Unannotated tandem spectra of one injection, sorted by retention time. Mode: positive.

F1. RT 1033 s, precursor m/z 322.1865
57.068(11%)
81.030(9%)
98.060(16%)
107.050(6%)
121.064(100%)
188.106(8%)
189.087(5%)
202.103(6%)
206.112(22%)
224.130(19%)

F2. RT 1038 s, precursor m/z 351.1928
67.052(18%)
121.067(100%)
147.079(17%)
149.059(25%)
161.100(16%)
171.078(79%)
206.124(13%)
224.124(79%)
250.736(14%)
267.127(12%)

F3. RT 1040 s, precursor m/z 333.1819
69.050(16%)
121.065(100%)
123.114(29%)
159.078(12%)
171.077(13%)
177.102(10%)
200.101(10%)
218.123(45%)
245.130(10%)
306.167(57%)

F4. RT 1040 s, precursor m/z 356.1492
70.061(16%)
91.054(76%)
94.073(44%)
112.134(13%)
121.061(100%)
174.081(9%)
184.071(15%)
202.082(26%)
203.095(32%)
240.090(23%)

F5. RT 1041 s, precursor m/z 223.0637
133.067(14%)
137.097(23%)
149.024(84%)
152.070(33%)
191.009(11%)
207.034(100%)
208.064(8%)

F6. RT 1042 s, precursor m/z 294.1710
71.047(55%)
121.061(100%)
146.059(24%)
206.103(9%)
224.127(9%)
232.196(15%)

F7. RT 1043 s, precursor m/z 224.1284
83.081(21%)
121.060(100%)
150.086(17%)
151.078(25%)
179.072(18%)
188.112(23%)
206.094(35%)
207.033(32%)
208.034(68%)

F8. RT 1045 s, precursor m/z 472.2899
69.071(100%)
84.079(45%)
99.045(12%)
101.025(19%)
126.047(17%)
145.083(17%)
216.119(46%)
243.053(35%)
252.132(36%)
258.163(51%)

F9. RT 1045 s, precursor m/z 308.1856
57.068(9%)
121.062(31%)
128.049(7%)
145.061(14%)
147.087(18%)
157.100(41%)
188.104(10%)
202.100(7%)
206.114(100%)

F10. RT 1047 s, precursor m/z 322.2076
71.084(40%)
77.038(15%)
99.080(9%)
121.066(100%)
149.094(13%)
150.088(14%)
177.094(29%)
206.115(56%)
224.122(76%)
305.228(31%)

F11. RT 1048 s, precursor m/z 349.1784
77.039(3%)
85.062(12%)
121.063(100%)
121.932(4%)
147.077(25%)
149.085(4%)
161.077(5%)
208.933(5%)
247.102(6%)

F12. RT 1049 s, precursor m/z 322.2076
60.041(19%)
71.083(12%)
112.037(48%)
121.061(35%)
132.041(14%)
188.099(33%)
202.079(15%)
206.118(100%)
224.123(54%)
251.992(12%)

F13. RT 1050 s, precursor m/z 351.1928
57.070(62%)
121.065(100%)
147.081(81%)
163.071(58%)
171.072(47%)
189.087(48%)
206.116(81%)
224.130(53%)
232.092(84%)
250.103(47%)

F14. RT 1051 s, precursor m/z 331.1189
121.066(100%)
135.044(50%)
151.065(14%)
159.084(13%)
159.109(7%)
165.875(14%)
181.041(14%)
193.044(5%)
257.120(76%)
273.112(19%)

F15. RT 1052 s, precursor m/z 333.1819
69.043(90%)
95.057(79%)
115.047(25%)
121.062(100%)
162.091(53%)
164.102(30%)
200.106(23%)
218.111(53%)
236.121(41%)
306.182(29%)

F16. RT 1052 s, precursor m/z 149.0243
65.047(28%)
121.030(100%)

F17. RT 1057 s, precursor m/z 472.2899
84.081(74%)
101.021(95%)
102.091(40%)
115.034(30%)
133.043(29%)
159.059(26%)
161.058(31%)
201.113(45%)
216.125(100%)
258.175(85%)

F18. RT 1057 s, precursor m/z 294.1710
121.062(63%)
149.085(27%)
162.072(100%)
163.071(14%)
206.125(6%)
216.124(7%)
216.158(4%)
224.117(17%)
294.173(21%)

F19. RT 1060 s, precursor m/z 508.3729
83.087(34%)
85.066(50%)
149.094(22%)
154.120(100%)
167.065(25%)
168.141(22%)
171.142(43%)
285.075(85%)
320.224(22%)
321.252(29%)

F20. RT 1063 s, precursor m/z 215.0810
130.069(20%)
155.058(72%)
156.062(9%)
182.047(25%)
183.054(100%)
188.060(4%)
200.054(25%)

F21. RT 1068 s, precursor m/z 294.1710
121.063(100%)
160.005(6%)
171.077(23%)
173.079(17%)
188.096(19%)
206.121(6%)
206.167(8%)

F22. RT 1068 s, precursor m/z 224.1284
114.944(6%)
121.063(66%)
127.034(46%)
145.106(4%)
159.077(100%)
188.109(24%)
206.120(20%)
207.029(20%)
224.125(50%)

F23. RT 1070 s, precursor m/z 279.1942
79.051(19%)
81.068(45%)
83.057(19%)
91.052(27%)
95.087(43%)
109.063(47%)
109.098(30%)
115.079(21%)
133.100(90%)
151.112(100%)

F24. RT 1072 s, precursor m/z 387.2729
69.044(15%)
95.085(69%)
107.084(37%)
109.092(20%)
122.063(100%)
256.887(13%)
287.132(14%)

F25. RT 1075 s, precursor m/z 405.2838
105.065(4%)
109.099(100%)
123.109(29%)
127.104(74%)
147.110(11%)
159.110(8%)
229.132(10%)
243.291(5%)

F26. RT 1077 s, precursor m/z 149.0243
93.032(32%)
108.042(11%)
149.022(100%)

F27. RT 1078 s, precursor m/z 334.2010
97.099(32%)
98.056(100%)
149.096(28%)
223.257(33%)
224.130(12%)
256.246(6%)
307.161(14%)

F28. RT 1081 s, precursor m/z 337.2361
65.037(24%)
121.092(24%)
131.050(29%)
157.926(22%)
159.107(30%)
161.095(33%)
164.867(37%)
171.114(37%)
173.091(56%)
187.149(100%)

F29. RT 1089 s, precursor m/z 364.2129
86.098(10%)
106.074(35%)
121.065(100%)
148.055(5%)
188.109(7%)
206.113(19%)
294.171(21%)
364.216(18%)

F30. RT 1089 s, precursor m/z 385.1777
83.050(35%)
91.054(100%)
121.061(100%)
122.096(33%)
171.059(19%)
171.992(14%)
189.096(32%)
206.110(16%)
232.096(54%)
342.154(18%)

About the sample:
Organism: Streptomyces sp.
MS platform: 6530A Q-TOF LC/MS
Study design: Extracts of environmental Streptomyces and Nocardia actinobacterial isolates from Mexico were profiled by LC-MS/MS for natural products discovery. The design is a survey of isolates without treatment groups.
This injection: strain: CC228A; latitude and longitude as deposited: 26.59 N, 102.03 W
Data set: Mexican Actinobacterial Isolates
Tags: Streptomyces, Nocardia, Natural products
